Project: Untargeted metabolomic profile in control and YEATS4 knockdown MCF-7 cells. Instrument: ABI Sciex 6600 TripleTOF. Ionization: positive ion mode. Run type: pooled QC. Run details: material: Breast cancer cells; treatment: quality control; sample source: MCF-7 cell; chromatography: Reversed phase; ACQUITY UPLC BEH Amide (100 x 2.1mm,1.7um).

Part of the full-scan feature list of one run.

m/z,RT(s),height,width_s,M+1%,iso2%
609.245,382,2.2e3,6,-,-
1021.589,382,2.2e3,3,94,-
340.098,382,2.1e3,12,-,-
588.309,382,1.7e3,8,-,-
355.025,382,1.5e4,3,-,-
357.023,382,9.0e3,3,-,-
284.169,382,5.2e3,8,27,-
610.294,382,3.7e3,4,-,-
321.136,382,3.5e3,4,-,-
160.084,382,3.3e3,13,-,-
217.114,382,3.3e3,26,-,-
323.157,382,2.7e3,3,-,-
324.128,382,2.1e3,4,-,-
459.187,383,8.0e3,3,20,-
284.172,383,4.9e3,6,29,-
476.265,383,4.6e3,3,-,-
437.205,383,4.3e3,3,-,-
496.174,383,3.4e3,3,-,-
262.061,383,2.1e3,17,-,-
327.021,383,1.7e3,34,-,-
204.093,383,1.6e3,5,-,-
280.103,384,9.4e3,22,-,-
272.182,384,8.5e3,5,16,-
304.198,384,4.4e3,3,-,-
389.230,384,2.5e3,3,-,-
945.565,384,1.8e3,3,51,-
209.145,384,1.6e3,4,-,-
387.212,384,1.8e3,4,-,-
348.082,385,5.3e3,7,-,-
951.530,385,3.6e3,3,-,-
275.060,385,2.7e3,3,-,-
951.330,385,2.6e3,3,-,-
429.216,385,2.2e3,6,-,-
472.269,385,1.8e3,3,-,-
252.117,386,1.1e4,4,-,-
347.205,386,8.0e3,3,-,-
433.221,386,3.8e3,3,-,-
296.077,386,2.5e3,12,-,-
573.786,386,2.0e3,3,70,-
189.166,386,1.8e3,19,-,-
260.181,386,1.2e4,6,-,-
220.902,386,8.1e3,22,-,-
201.205,386,4.6e3,3,-,-
460.213,386,3.5e3,3,-,-
457.129,386,2.6e3,6,-,-
931.491,386,2.5e3,4,55,-
214.066,386,2.4e3,15,-,-
71.953,386,2.1e3,28,-,-
169.139,386,2.0e3,26,-,-
636.316,386,1.9e3,3,-,-
696.172,386,1.7e3,3,-,-
368.041,386,1.7e3,5,-,-
375.240,386,1.6e3,5,-,-
431.136,387,7.1e3,3,-,-
74.062,387,4.6e3,16,-,-
132.080,387,4.4e3,20,-,-
352.068,387,4.2e3,19,-,-
393.178,387,3.9e3,3,-,-
131.965,387,3.7e3,25,-,-
171.101,387,2.9e3,20,-,-
545.349,387,2.9e3,9,46,-
399.159,387,2.0e3,20,-,-
427.155,387,1.9e3,7,-,-
502.279,387,1.7e3,3,-,-
128.074,387,1.7e3,22,-,-
198.091,388,8.2e3,16,-,-
219.105,388,6.3e3,3,-,-
279.169,388,4.5e3,38,-,-
1060.271,388,3.4e3,3,-,-
1059.607,388,2.8e3,3,107,-
1083.287,388,2.1e3,3,168,-
368.037,388,1.9e3,24,-,-
314.181,388,1.8e3,9,-,-
759.444,388,3.7e3,5,49,-
380.222,388,3.4e3,4,45,-
784.490,388,3.0e3,3,-,-
187.078,388,2.6e3,3,-,-
889.029,388,2.0e3,5,-,-
888.783,388,1.6e3,6,121,-
387.202,389,7.1e3,3,-,-
807.432,389,3.5e3,5,-,-
105.956,389,2.7e3,22,-,-
62.930,389,2.6e3,24,-,-
1135.513,389,1.6e3,3,-,-
227.110,390,9.8e3,3,-,-
256.104,390,6.8e3,7,-,-
235.921,390,6.0e3,21,-,-
178.064,390,2.5e3,16,-,-
224.898,390,2.1e3,21,-,-
407.191,390,1.9e3,3,-,-
863.003,390,1.9e3,4,-,-
285.130,390,8.7e3,5,-,-
495.200,390,6.5e3,3,27,-
551.263,390,5.3e3,4,34,-
235.101,390,3.1e3,3,-,-
362.099,390,2.7e3,11,-,-
567.241,390,2.1e3,3,-,-
511.176,390,1.8e3,3,-,-
323.076,390,1.8e3,4,-,-
937.479,390,1.7e3,9,72,-
697.353,390,1.6e3,5,32,-
529.284,391,3.8e3,3,37,-
270.154,391,2.4e3,15,-,-
670.364,391,1.9e3,3,66,-
513.146,392,3.3e3,3,-,-
241.138,392,3.2e3,4,-,-
267.105,392,3.1e3,4,-,-
291.075,392,2.4e3,16,-,-
355.947,392,2.2e3,21,-,-
378.222,393,5.0e3,3,-,-
536.132,393,4.9e3,3,-,-
260.062,393,4.9e3,3,-,-
634.357,393,4.1e3,8,34,-
152.075,393,2.0e3,24,-,-
498.285,393,2.0e3,4,-,-
1181.074,393,1.9e3,3,141,-
558.113,393,1.9e3,4,-,-
237.919,393,1.6e3,23,-,-
276.129,393,1.5e4,5,11,-
316.162,393,1.3e4,3,14,-
399.202,393,1.2e4,4,22,-
622.306,393,7.6e3,4,34,-
249.117,393,6.5e3,4,-,-
600.321,393,5.3e3,4,-,-
353.949,393,4.6e3,22,-,-
298.110,393,3.6e3,6,-,-
638.280,393,2.6e3,4,-,-
582.273,393,2.5e3,3,-,-
314.086,393,2.0e3,3,-,-
441.186,393,1.9e3,10,-,-
222.900,394,7.6e3,20,-,-
233.923,394,6.2e3,23,-,-
472.295,394,4.9e3,3,-,-
236.651,394,4.8e3,4,-,-
328.163,394,3.5e3,3,20,-
417.224,395,7.6e3,3,-,-
204.093,395,6.5e3,5,-,-
342.179,395,5.0e3,4,-,-
359.169,395,4.8e3,7,-,-
103.958,395,4.6e3,24,-,-
307.091,395,4.5e3,12,-,-
144.986,395,4.1e3,22,-,-
355.107,395,3.9e3,7,-,-
444.262,395,3.8e3,4,-,-
412.715,395,3.7e3,4,42,-
548.299,395,3.6e3,4,49,-
222.062,395,2.7e3,3,-,-
361.070,395,2.6e3,9,-,-
186.083,395,2.6e3,4,-,-
824.426,395,1.6e3,5,-,-
373.222,395,8.5e3,3,-,-
448.241,395,8.2e3,4,-,-
387.168,395,5.4e3,3,-,-
373.093,395,4.8e3,4,-,-
363.163,395,4.5e3,3,-,-
488.259,395,2.9e3,4,50,-
1095.593,395,2.0e3,4,68,32
389.064,395,1.8e3,6,-,-
809.910,395,1.6e3,4,-,-
332.087,396,1.1e4,10,-,-
419.205,396,9.8e3,3,-,-
388.208,396,5.7e3,3,-,-
175.124,396,5.4e3,23,-,-
473.778,396,3.8e3,11,89,-
733.323,396,3.7e3,4,35,-
673.389,396,2.1e3,4,-,-
345.098,397,7.9e3,9,-,-
286.151,397,5.4e3,4,-,-
606.185,397,2.0e3,3,-,-
210.094,398,6.8e3,4,-,-
982.438,398,5.2e3,4,46,-
317.205,398,3.4e3,5,-,-
249.104,398,3.2e3,3,-,-
529.329,398,2.8e3,5,34,-
399.161,398,2.5e3,6,-,-
909.481,398,2.3e3,7,49,-
507.287,398,2.2e3,3,-,-
669.347,398,2.1e3,4,48,-
209.110,398,1.7e3,5,-,-
375.234,398,1.6e3,7,-,-
347.217,398,1.6e3,6,-,-
560.101,398,9.3e3,5,21,-
302.146,398,7.5e3,6,21,-
808.429,398,6.6e3,4,47,16
602.255,398,5.8e3,3,-,-
404.717,398,2.1e3,4,39,-
433.209,398,2.0e3,3,-,-
503.278,398,1.6e3,4,-,-
275.145,399,6.4e3,3,-,-
530.799,399,6.3e3,4,68,-
274.114,399,5.7e3,4,-,-
486.248,399,4.6e3,4,-,-
248.169,399,3.8e3,5,-,-
1060.597,399,2.8e3,4,52,-
867.495,399,2.0e3,8,-,-
1007.888,399,1.7e3,3,147,-
205.091,400,1.2e4,9,-,-
666.159,400,9.6e3,4,24,9
98.978,400,8.9e3,26,-,-
244.175,400,6.3e3,4,-,-
300.166,400,3.7e3,5,-,-
470.279,400,3.4e3,4,27,-
514.281,400,2.5e3,3,-,-
1003.231,400,2.1e3,3,-,-
187.077,400,2.1e3,4,-,-
352.068,400,2.1e3,5,-,-
1000.561,400,1.6e3,4,96,-
397.179,400,4.4e3,9,-,-
432.237,400,2.4e3,3,-,-
583.307,400,1.6e3,4,-,-
474.275,401,1.3e4,2,28,-
375.129,401,9.4e3,3,-,-
331.089,401,6.0e3,4,-,-
250.996,401,4.2e3,24,-,-
328.123,401,4.1e3,3,-,-
487.306,401,3.7e3,4,-,-
458.289,402,8.6e3,4,-,-
1053.476,402,7.5e3,3,48,-
132.069,402,6.7e3,4,-,-
374.229,402,5.4e3,4,-,-
671.351,402,5.2e3,4,32,-
472.178,402,5.2e3,3,-,-
387.168,402,4.6e3,4,-,-
225.215,402,3.7e3,21,-,-
740.387,402,3.3e3,4,37,-
460.257,402,3.0e3,3,-,-
601.359,402,1.9e3,9,-,-
718.337,402,1.7e3,3,-,-
527.242,402,1.6e3,3,-,-
396.156,403,8.4e3,4,-,-
304.071,403,4.0e3,4,-,-
495.119,403,3.6e3,3,-,-
292.113,403,3.5e3,6,-,-
403.207,403,3.3e3,3,-,-
578.327,403,3.0e3,4,-,-
341.195,403,2.6e3,30,-,-
323.114,403,2.2e3,13,-,-
760.378,403,1.9e3,4,-,-
504.249,403,1.8e3,4,-,-
286.672,403,1.7e3,8,-,-
160.065,403,1.5e4,2,-,-
391.198,403,7.2e3,3,20,-
112.053,403,6.7e3,3,-,-
338.077,403,5.7e3,4,-,-
362.095,403,3.5e3,4,-,-
113.003,403,3.3e3,7,-,-
272.098,403,3.3e3,6,-,-
475.143,403,2.7e3,3,-,-
83.013,403,2.3e3,9,-,-
172.973,403,2.2e3,4,-,-
550.149,403,1.8e3,4,-,-
471.166,403,1.6e3,4,-,-
521.120,404,7.1e3,3,25,14
410.009,404,7.1e3,3,-,-
452.062,404,4.5e3,3,-,-
556.293,404,3.8e3,5,72,-
412.006,404,2.8e3,4,-,-
857.487,404,2.7e3,3,93,-
492.211,404,2.4e3,3,23,-
136.925,404,2.0e3,3,-,-
587.144,404,1.8e3,3,-,-
439.234,404,1.6e3,4,-,-
370.066,405,1.2e4,3,-,-
695.162,405,9.6e3,3,26,8
282.129,405,7.7e3,4,18,-
431.089,405,4.8e3,3,17,-
458.242,405,3.6e3,3,-,-
119.038,405,3.3e3,3,-,-
652.085,405,1.6e3,9,-,-
433.222,405,6.3e3,3,-,-
694.155,405,5.1e3,4,-,-
191.072,405,3.8e3,4,-,-
347.021,405,3.8e3,10,-,-
977.176,405,3.4e3,7,50,-
646.064,406,1.6e4,5,24,12
1034.117,406,5.6e3,5,-,-
213.024,406,3.4e3,4,-,-
798.180,406,3.3e3,3,33,-
274.980,406,3.1e3,4,-,-
292.994,406,2.6e3,4,-,-
347.582,406,2.5e3,4,-,-
811.202,407,1.6e4,3,33,-
826.075,407,1.3e4,3,28,15
626.142,407,1.0e4,6,-,-
1029.160,407,7.5e3,3,39,23
109.031,407,6.6e3,5,-,-
572.089,407,6.3e3,3,22,-
915.215,407,5.2e3,4,46,24
741.158,407,4.1e3,4,29,-
920.185,407,2.8e3,3,59,-
1156.118,407,2.6e3,4,74,30
606.247,407,2.3e3,4,-,-
114.059,407,2.2e3,5,-,-
653.175,407,1.9e3,3,-,-
930.646,407,1.9e3,3,109,-
325.055,408,1.1e4,4,-,-
127.042,408,9.2e3,4,-,-
98.062,408,8.0e3,5,-,-
752.107,408,4.0e3,4,-,-
108.048,409,8.2e3,3,-,-
427.007,409,8.1e3,4,-,-
97.031,409,7.3e3,4,-,-
206.099,409,6.0e3,5,-,-
412.154,409,5.6e3,15,-,-
831.030,409,4.5e3,5,-,-
610.272,409,4.2e3,4,-,-
551.171,409,3.6e3,5,22,-
780.134,409,3.5e3,3,40,-
262.112,409,3.0e3,4,-,-
1050.085,409,2.9e3,5,34,16
150.060,409,2.6e3,3,-,-
577.045,409,1.9e3,5,-,-
825.419,409,1.6e3,6,56,-
470.162,409,9.5e3,21,-,-
1068.163,409,8.2e3,3,39,15
80.975,409,5.3e3,8,-,-
488.256,409,4.1e3,5,29,-
339.153,409,2.8e3,3,-,-
248.106,410,1.8e3,10,-,-
675.130,411,6.3e3,5,42,-
724.110,411,3.5e3,5,48,-
80.051,411,3.3e3,8,-,-
747.367,411,2.2e3,3,-,-
720.333,411,1.7e3,3,-,-
416.241,411,1.1e4,6,24,-
683.116,411,8.0e3,5,54,-
734.334,411,7.0e3,3,30,-
662.101,411,6.5e3,4,21,-
724.117,411,5.6e3,6,31,-
769.126,411,5.4e3,4,73,-
133.064,411,5.1e3,6,-,-
1014.693,411,5.1e3,3,70,-
137.069,411,5.0e3,13,-,-
858.146,411,3.9e3,5,39,-
444.107,411,3.9e3,4,-,-
619.281,411,3.8e3,3,-,-
517.284,411,3.6e3,2,-,-
250.102,411,3.6e3,3,-,-
836.165,411,3.0e3,5,31,-
529.082,411,2.8e3,5,-,-
622.093,411,2.4e3,3,45,-
432.227,411,2.4e3,3,-,-
761.137,411,2.3e3,5,-,-
531.158,411,2.3e3,8,-,-
859.011,411,2.3e3,3,142,-
536.187,411,2.2e3,20,-,-
768.410,411,2.2e3,5,51,-
690.143,411,2.1e3,5,-,-
318.142,411,2.0e3,5,-,-
544.260,411,1.8e3,3,-,-
441.188,411,1.7e3,33,-,-
1017.694,411,1.7e3,3,128,-
645.327,411,1.7e3,4,-,-
234.096,412,1.6e4,7,20,-
580.038,412,8.5e3,7,26,-
564.070,412,7.6e3,5,-,-
492.211,412,3.6e3,4,-,-
752.062,412,3.6e3,5,-,-
948.769,412,2.3e3,3,-,-
844.148,412,1.8e3,4,-,-
178.078,412,1.8e3,7,-,-
408.124,412,1.7e3,5,-,-
949.019,412,1.7e3,3,-,-
801.477,412,8.1e3,3,58,-
564.075,412,7.3e3,7,-,-
702.100,412,4.7e3,6,51,19
568.206,412,4.4e3,4,-,-
1006.707,412,4.3e3,4,99,-
357.067,412,4.0e3,3,-,-
1033.203,412,2.8e3,5,81,-
347.181,412,2.5e3,3,-,-
767.126,412,2.3e3,5,-,-
386.034,412,2.2e3,13,-,-
362.170,412,2.1e3,3,-,-
431.242,412,2.1e3,6,40,-
874.118,412,1.8e3,5,30,-
610.204,412,1.8e3,3,-,-
471.164,412,1.8e3,11,-,-
260.124,412,1.7e3,9,-,-
397.180,413,4.5e3,22,25,-
427.065,413,3.4e3,4,-,-
317.205,413,3.3e3,7,-,-
756.419,413,3.2e3,4,73,-
185.082,413,2.9e3,17,-,-
561.325,413,2.2e3,8,40,-
384.566,413,2.0e3,6,-,-
452.060,413,1.8e3,11,-,-
358.135,414,4.9e3,5,-,-
218.157,414,3.7e3,5,-,-
456.228,414,3.3e3,5,-,-
346.061,414,2.4e3,5,-,-
82.055,414,2.4e3,5,-,-
586.355,414,2.4e3,5,-,-
361.082,414,2.0e3,8,-,-
374.108,414,2.0e3,5,-,-
952.503,414,1.9e3,3,122,-
1015.084,414,1.6e3,3,-,-
210.975,414,1.6e3,9,-,-
273.130,414,1.6e3,17,-,-
330.085,414,8.7e3,5,15,-
